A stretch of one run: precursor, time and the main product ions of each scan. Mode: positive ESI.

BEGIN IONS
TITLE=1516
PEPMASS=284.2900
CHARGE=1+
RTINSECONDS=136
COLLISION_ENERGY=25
80.9479 1
81.0702 1
89.0599 1
95.0856 1
123.0805 1
220.9053 1
248.1732 1
249.1844 1
266.2165 1
267.1951 1
284.2942 100
END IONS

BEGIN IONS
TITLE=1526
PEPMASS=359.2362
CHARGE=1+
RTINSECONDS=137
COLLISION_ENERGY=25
88.0218 2
90.9769 3
116.0529 21
229.9724 9
318.2097 34
336.2202 100
359.2355 13
END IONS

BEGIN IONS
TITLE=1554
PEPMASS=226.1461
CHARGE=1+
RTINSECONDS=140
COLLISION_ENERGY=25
84.9600 2
90.9770 22
114.9564 2
115.9641 1
117.9796 2
125.9861 1
132.9666 1
139.9874 1
140.9956 2
143.9590 2
143.9962 1
158.9636 4
161.9693 11
163.1479 1
179.9799 2
180.1744 1
183.0912 1
184.9855 3
208.1336 1
211.1225 31
214.1252 1
226.1457 100
END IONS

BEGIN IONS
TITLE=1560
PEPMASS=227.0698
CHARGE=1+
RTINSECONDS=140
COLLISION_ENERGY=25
81.0703 2
84.9601 39
90.9769 100
97.1013 2
102.9703 6
107.0857 2
120.9807 2
125.0959 5
125.9862 18
143.9964 28
145.0172 2
158.9638 17
162.0069 5
163.0273 9
167.0128 6
169.0881 8
184.0992 14
186.0433 3
189.1114 3
191.1063 3
209.1167 2
212.1257 11
END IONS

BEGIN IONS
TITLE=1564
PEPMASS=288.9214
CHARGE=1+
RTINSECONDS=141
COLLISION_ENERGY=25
90.9769 100
220.9341 62
END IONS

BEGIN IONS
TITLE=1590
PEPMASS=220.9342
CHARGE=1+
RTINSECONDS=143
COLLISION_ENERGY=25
90.9769 100
95.0860 2
149.0960 3
203.1799 2
END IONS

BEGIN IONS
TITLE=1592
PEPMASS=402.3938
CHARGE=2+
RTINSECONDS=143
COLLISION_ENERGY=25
90.9768 2
220.9338 2
288.9215 1
294.8801 2
334.9143 1
340.3565 2
402.3932 100
END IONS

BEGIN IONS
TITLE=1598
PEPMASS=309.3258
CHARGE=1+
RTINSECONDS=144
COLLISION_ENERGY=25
90.9770 2
309.3256 100
END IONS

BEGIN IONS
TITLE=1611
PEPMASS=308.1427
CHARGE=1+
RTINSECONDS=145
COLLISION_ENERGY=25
90.9770 6
258.8930 1
308.1425 100
END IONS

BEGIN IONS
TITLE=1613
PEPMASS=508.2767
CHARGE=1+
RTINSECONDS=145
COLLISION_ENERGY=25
86.0968 5
104.1071 100
124.9999 2
167.9794 23
184.0729 12
359.0740 2
360.0688 3
418.0425 2
447.2239 51
508.2784 57
END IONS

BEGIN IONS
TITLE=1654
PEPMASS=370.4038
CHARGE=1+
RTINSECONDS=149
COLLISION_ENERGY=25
89.0597 1
90.9769 3
214.1210 1
220.9342 1
370.4035 100
END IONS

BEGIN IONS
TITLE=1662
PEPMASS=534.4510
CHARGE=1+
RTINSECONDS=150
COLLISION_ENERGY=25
87.0443 1
148.9644 1
219.1738 10
256.2629 33
262.9224 1
274.2728 1
305.2102 2
404.2219 2
438.1949 1
466.1874 1
478.3878 1
488.1721 10
489.1735 1
534.4504 100
END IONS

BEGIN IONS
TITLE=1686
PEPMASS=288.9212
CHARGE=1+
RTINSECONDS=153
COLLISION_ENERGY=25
90.9769 100
220.9339 60
END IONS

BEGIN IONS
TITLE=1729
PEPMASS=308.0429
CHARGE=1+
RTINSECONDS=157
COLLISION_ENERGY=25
90.9769 11
170.0995 9
176.9666 4
202.0716 9
204.0872 61
267.0176 2
270.0036 3
275.0636 2
284.0189 13
285.0270 100
308.0428 38
END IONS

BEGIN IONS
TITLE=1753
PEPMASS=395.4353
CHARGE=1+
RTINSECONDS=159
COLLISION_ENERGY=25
85.0288 1
90.9768 1
97.1009 1
109.1016 1
395.4355 100
END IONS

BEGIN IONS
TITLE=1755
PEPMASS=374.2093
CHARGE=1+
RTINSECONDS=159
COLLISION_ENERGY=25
78.9593 2
80.9484 1
90.9769 10
107.9666 1
148.9641 25
158.9637 2
176.0651 3
189.8157 1
220.9343 3
238.9067 3
250.1292 1
260.8897 1
264.2400 1
277.8748 1
284.2996 1
288.9227 2
308.9002 1
312.3266 3
328.2221 3
374.2096 100
END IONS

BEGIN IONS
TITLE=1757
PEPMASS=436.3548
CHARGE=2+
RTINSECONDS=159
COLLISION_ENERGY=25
86.0967 5
90.9770 4
124.9999 6
149.0230 1
154.1225 2
155.1258 1
169.0252 1
171.1492 3
172.1529 2
184.0732 4
220.9115 1
220.9343 7
228.9451 1
282.9051 1
288.9212 6
390.1754 1
408.1848 1
436.3540 100
END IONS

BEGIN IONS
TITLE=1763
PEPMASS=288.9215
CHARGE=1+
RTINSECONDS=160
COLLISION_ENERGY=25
90.9769 100
220.9341 55
END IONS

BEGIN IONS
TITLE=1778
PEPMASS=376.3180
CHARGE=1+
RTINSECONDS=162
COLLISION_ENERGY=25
90.9769 2
376.3174 100
END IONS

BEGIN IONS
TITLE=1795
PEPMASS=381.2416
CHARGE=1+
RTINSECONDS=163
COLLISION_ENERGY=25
84.9601 3
294.2097 3
312.2202 21
330.2310 4
340.2153 100
358.2259 14
381.2412 13
END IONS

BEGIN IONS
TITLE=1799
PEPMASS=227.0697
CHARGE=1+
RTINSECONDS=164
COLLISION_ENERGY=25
84.9601 34
90.9769 100
97.1014 2
102.9706 5
109.1016 2
125.0963 4
125.9862 16
143.9966 24
158.9637 17
162.0072 4
163.0273 8
163.9651 2
167.0125 5
184.0992 10
186.0435 3
189.1120 3
191.1066 3
END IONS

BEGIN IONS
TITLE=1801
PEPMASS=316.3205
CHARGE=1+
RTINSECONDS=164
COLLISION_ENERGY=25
90.9771 7
139.1123 5
155.0703 8
203.1270 7
204.1313 7
214.9176 20
232.9276 90
235.2053 4
250.9384 58
251.9023 4
252.8949 22
255.9438 14
256.2630 100
266.8924 11
268.9092 5
269.9116 4
270.9065 34
273.9533 8
274.9732 5
292.9848 6
293.9228 4
316.3187 41
END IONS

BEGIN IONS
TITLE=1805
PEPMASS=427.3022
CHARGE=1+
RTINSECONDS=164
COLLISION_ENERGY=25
90.9769 1
220.9341 1
427.3019 100
END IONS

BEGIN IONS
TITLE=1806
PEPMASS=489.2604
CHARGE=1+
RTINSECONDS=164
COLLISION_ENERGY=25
90.9767 1
208.1305 1
341.1696 1
489.2600 100
END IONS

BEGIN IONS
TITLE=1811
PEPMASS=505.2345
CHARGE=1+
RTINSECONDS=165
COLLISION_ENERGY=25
80.9483 15
83.8942 9
90.9770 78
167.0552 11
194.7790 9
220.9341 92
288.9213 82
297.9731 9
301.0609 11
309.3547 8
342.3070 9
444.2545 16
462.2646 100
475.9192 10
505.2354 85
END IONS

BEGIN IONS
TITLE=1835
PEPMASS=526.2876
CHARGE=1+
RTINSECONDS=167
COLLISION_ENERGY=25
86.0967 3
89.0598 3
104.1071 27
105.1105 9
106.1122 2
133.0860 4
167.9793 24
184.0729 29
185.0766 11
186.0773 8
465.2345 100
483.2453 3
508.3650 8
526.2861 84
END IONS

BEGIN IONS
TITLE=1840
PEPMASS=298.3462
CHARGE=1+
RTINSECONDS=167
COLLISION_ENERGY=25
256.2630 6
257.2662 43
280.2343 1
298.3459 100
END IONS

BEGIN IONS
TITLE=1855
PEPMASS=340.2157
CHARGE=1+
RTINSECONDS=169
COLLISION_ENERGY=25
80.9484 4
84.9600 12
90.9767 4
102.9705 1
204.9547 1
213.7504 2
213.7742 2
232.9093 1
282.3152 2
294.2093 7
301.8121 1
312.2203 56
330.2307 12
335.2347 3
340.2152 100
END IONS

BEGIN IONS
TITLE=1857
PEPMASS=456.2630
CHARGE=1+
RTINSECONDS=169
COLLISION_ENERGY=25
80.9483 5
85.0290 12
86.0321 3
90.9770 16
266.9234 4
295.1949 5
309.1772 4
313.2039 38
320.8816 4
330.3743 3
331.2150 12
336.2173 4
356.1875 100
369.2314 14
374.1988 8
397.2140 9
415.2362 32
433.2529 4
438.3005 4
END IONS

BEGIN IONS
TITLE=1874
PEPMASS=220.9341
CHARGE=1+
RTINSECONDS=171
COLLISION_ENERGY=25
90.9769 100
161.1315 2
END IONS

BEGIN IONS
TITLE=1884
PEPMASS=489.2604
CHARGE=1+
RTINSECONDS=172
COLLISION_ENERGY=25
80.9482 1
90.9768 2
341.1726 1
381.3478 1
418.9949 1
489.2601 100
END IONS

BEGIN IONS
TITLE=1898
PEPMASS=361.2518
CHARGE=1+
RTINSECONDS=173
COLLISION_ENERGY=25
320.2255 21
338.2357 100
356.2472 3
361.2514 15
END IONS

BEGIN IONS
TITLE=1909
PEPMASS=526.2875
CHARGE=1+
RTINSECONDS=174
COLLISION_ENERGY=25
89.0599 3
104.1074 5
133.0858 4
167.9792 26
184.0729 7
185.0758 3
185.9897 2
327.2015 3
341.3049 2
465.2349 100
483.2476 3
503.2446 2
526.2877 82
END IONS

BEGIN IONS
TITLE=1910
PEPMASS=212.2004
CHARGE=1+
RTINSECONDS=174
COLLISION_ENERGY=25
81.0703 7
83.0859 11
95.0858 11
97.0651 6
97.1014 17
100.0759 7
107.0856 5
109.1012 5
111.0806 7
111.1169 8
114.0914 9
121.1012 11
125.0962 5
128.1069 7
135.1167 8
142.1223 4
167.1542 6
177.1634 44
190.0168 4
195.1739 30
197.0940 4
212.1993 100
END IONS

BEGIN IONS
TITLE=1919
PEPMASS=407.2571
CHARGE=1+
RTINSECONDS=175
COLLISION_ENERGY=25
320.2257 8
338.2360 29
366.2307 100
407.2575 4
END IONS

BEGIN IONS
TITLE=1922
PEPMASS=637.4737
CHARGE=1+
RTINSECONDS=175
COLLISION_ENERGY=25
184.0729 6
320.2254 7
338.2358 33
356.2018 100
374.2126 18
397.2284 14
416.2595 5
END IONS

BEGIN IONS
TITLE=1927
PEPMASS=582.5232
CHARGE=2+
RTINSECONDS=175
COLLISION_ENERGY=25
301.2518 100
301.7535 28
321.7653 8
322.2668 3
441.8877 20
442.3894 10
END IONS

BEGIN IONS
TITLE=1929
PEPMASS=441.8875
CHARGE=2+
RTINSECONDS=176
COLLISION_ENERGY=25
301.2519 100
301.7536 28
321.7653 14
322.2668 5
441.8883 4
END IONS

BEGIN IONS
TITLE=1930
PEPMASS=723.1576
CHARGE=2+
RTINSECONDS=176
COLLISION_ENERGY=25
301.2519 100
301.7538 20
321.7653 10
322.2662 2
335.1891 2
441.8877 48
442.3893 16
462.4017 3
681.4786 3
END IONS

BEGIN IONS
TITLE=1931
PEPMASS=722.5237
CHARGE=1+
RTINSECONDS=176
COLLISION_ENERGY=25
301.2519 100
321.7654 11
335.1898 17
349.1687 3
353.2003 8
354.2089 4
367.1796 13
382.2034 6
413.2580 5
441.8878 29
616.4595 4
680.4780 5
END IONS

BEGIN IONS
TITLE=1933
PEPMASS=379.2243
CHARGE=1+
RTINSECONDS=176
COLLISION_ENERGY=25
158.0110 7
170.0111 17
174.0059 22
181.0521 6
184.0264 65
188.0212 55
195.0682 6
198.0422 40
202.0369 49
212.0569 11
216.0520 13
223.0993 6
225.0528 8
226.0726 12
237.1143 6
240.0895 6
254.1048 7
296.1509 16
320.2239 11
338.1979 100
338.2375 50
379.2236 9
END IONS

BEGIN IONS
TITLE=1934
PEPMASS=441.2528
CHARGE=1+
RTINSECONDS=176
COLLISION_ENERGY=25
301.2519 100
321.7652 14
354.2086 5
382.2033 7
END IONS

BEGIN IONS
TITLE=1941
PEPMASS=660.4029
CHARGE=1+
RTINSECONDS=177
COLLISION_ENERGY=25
116.0706 7
160.0423 18
176.0698 7
184.0731 11
214.8409 3
217.0638 54
220.0419 17
308.2941 100
309.1263 3
317.0954 7
326.3047 25
335.1053 79
353.1165 2
END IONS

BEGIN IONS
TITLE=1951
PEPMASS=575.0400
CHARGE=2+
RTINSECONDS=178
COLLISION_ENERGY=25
293.2633 45
293.7643 27
294.2642 10
302.2684 56
302.7700 36
303.2695 12
311.2737 6
313.7762 13
314.2786 7
433.8990 84
434.4004 100
434.9001 50
442.9032 14
443.4045 18
443.9056 6
454.4123 36
454.9141 36
455.4134 17
463.9284 8
464.4293 10
464.9291 7
575.0374 20
END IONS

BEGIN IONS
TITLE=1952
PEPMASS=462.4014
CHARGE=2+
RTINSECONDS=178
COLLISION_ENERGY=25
301.2518 100
301.7535 28
321.7652 13
322.2668 4
441.8877 10
442.3895 5
END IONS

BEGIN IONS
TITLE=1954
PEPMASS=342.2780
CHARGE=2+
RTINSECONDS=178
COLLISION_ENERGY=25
169.6215 2
301.2519 100
301.7536 32
321.7652 13
322.2671 4
END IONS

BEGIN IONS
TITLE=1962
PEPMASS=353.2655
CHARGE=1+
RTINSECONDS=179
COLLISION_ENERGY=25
81.0701 1
83.0857 1
90.9767 2
95.0855 1
97.1015 1
109.1014 1
121.1018 1
123.1165 1
149.1318 1
215.1053 1
215.1268 1
233.2270 1
261.2223 1
279.2319 1
353.2655 100
END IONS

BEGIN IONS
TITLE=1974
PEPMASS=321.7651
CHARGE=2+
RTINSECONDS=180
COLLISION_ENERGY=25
83.0857 2
95.0855 2
169.6219 5
299.0607 6
301.2519 100
321.7654 17
339.2402 9
END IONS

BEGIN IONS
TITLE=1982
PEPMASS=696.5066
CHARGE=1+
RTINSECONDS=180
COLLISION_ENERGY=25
295.1938 13
313.2042 64
331.2148 17
336.2207 5
338.2360 2
366.2306 13
369.2303 35
387.2409 5
410.2580 3
415.2356 100
456.2620 7
475.2921 3
576.4648 5
END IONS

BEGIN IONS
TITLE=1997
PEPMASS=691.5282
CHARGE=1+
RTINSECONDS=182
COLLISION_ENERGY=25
184.0730 2
350.2542 4
368.2635 3
379.2631 2
391.2800 1
453.2984 2
618.4555 1
631.5242 1
691.5282 100
END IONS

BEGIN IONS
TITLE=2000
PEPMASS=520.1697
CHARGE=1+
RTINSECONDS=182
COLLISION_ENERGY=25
83.0857 3
89.0599 3
90.9769 100
97.1012 3
109.1012 2
121.1010 3
133.0856 3
184.0726 2
221.9194 18
252.2685 4
264.2680 40
280.2626 17
282.2777 5
301.2104 24
332.1407 4
378.1448 3
379.1532 10
397.1636 2
447.1408 98
452.1826 4
502.4975 55
520.1705 11
END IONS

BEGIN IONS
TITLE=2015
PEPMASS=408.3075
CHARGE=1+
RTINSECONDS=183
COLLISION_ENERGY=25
80.9481 6
81.0189 76
89.0599 7
94.0265 25
108.0421 7
122.0580 6
136.0729 10
150.0888 12
164.1043 13
178.1197 14
192.1349 10
206.1513 15
221.1744 25
236.1614 10
248.1621 10
250.1772 100
266.1721 30
339.2394 14
366.2308 5
367.2343 43
406.2911 6
408.3061 7
END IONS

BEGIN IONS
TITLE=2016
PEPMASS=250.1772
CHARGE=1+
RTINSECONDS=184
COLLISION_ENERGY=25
250.1771 100
END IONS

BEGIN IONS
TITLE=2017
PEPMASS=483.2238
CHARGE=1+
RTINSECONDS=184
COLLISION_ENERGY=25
90.9771 3
97.0263 5
97.1015 2
125.0962 3
166.9620 3
180.9786 2
189.1126 3
198.9887 29
288.9211 3
342.3092 7
353.2651 19
363.1810 31
381.1913 13
382.8009 2
391.2122 6
404.2100 4
423.2358 2
427.1848 4
437.2177 100
END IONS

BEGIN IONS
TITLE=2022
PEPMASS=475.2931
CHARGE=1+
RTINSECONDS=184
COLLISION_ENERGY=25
90.9768 7
153.8327 4
217.9566 5
268.7921 4
283.7456 5
295.1937 22
304.2594 8
313.2045 100
331.2121 28
336.2198 11
353.2656 6
355.1494 12
369.2307 43
410.2531 11
415.2365 70
429.1848 26
437.2155 7
452.2165 5
END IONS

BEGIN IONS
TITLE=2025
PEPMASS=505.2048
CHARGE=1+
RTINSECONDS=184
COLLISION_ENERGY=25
90.9769 68
97.0263 4
166.9634 4
198.9886 33
214.7599 8
220.9340 23
245.2410 3
266.9761 7
288.9218 17
299.0609 3
301.0583 3
301.2102 31
363.1806 33
381.1908 12
391.2129 9
403.1737 13
404.2090 5
422.8034 3
431.1689 33
437.2176 100
462.2670 5
505.2003 21
END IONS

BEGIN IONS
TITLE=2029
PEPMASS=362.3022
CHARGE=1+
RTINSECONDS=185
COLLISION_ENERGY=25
90.9767 2
158.9630 1
164.9197 2
214.9776 1
226.9511 1
253.8636 1
256.2631 1
266.8906 1
271.8741 1
294.8779 2
298.9325 1
300.2868 1
316.8685 1
321.2064 1
327.2515 2
339.2333 3
362.3007 100
END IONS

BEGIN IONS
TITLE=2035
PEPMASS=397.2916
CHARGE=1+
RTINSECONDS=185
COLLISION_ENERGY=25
397.2914 100
END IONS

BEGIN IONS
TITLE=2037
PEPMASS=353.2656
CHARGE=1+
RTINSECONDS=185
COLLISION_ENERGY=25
80.9481 1
90.9770 2
95.0859 1
109.1007 1
126.0740 1
149.1319 1
152.1069 1
216.2302 1
279.2334 1
312.1493 1
353.2656 100
END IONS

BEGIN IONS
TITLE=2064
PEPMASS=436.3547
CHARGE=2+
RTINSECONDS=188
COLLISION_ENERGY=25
80.9483 1
83.6122 1
86.0971 5
90.9769 7
103.5493 1
124.9996 6
126.0371 6
149.0232 2
169.0261 3
172.1318 1
184.0731 6
193.4069 1
195.1231 1
198.9891 2
220.9341 15
282.9036 1
288.9218 15
301.6727 1
350.8923 2
363.1820 1
436.3594 100
480.2693 1
END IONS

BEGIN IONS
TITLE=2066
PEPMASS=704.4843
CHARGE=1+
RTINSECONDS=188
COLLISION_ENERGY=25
86.0967 2
184.0730 100
704.4817 8
END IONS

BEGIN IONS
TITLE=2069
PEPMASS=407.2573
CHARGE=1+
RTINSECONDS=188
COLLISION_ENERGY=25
90.9771 5
149.0230 12
167.0341 2
220.9345 3
248.1626 3
249.1648 5
266.1718 7
267.1745 8
320.2263 7
338.2361 32
361.2523 2
361.3252 3
366.2307 100
END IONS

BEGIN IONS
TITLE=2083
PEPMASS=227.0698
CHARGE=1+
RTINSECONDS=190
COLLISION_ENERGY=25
81.0703 4
84.9601 27
90.9769 100
95.0858 4
102.9705 4
107.0858 3
109.1015 3
125.0960 3
125.9862 13
143.9965 21
158.9638 17
162.0069 3
163.0271 7
167.0126 4
173.1328 3
174.1358 5
184.0993 6
186.0435 3
189.1119 3
191.1060 3
209.1530 3
210.1847 57
END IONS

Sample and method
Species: Homo sapiens
MS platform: ABI Sciex 6600 TripleTOF
Run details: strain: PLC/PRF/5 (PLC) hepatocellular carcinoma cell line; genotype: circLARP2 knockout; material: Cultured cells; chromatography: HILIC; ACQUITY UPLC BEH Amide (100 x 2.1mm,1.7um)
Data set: A Mammalian Conserved Circular RNA CircLARP2 Regulates Hepatocellular Carcinoma Metastasis and Lipid Metabolism (Part 1)
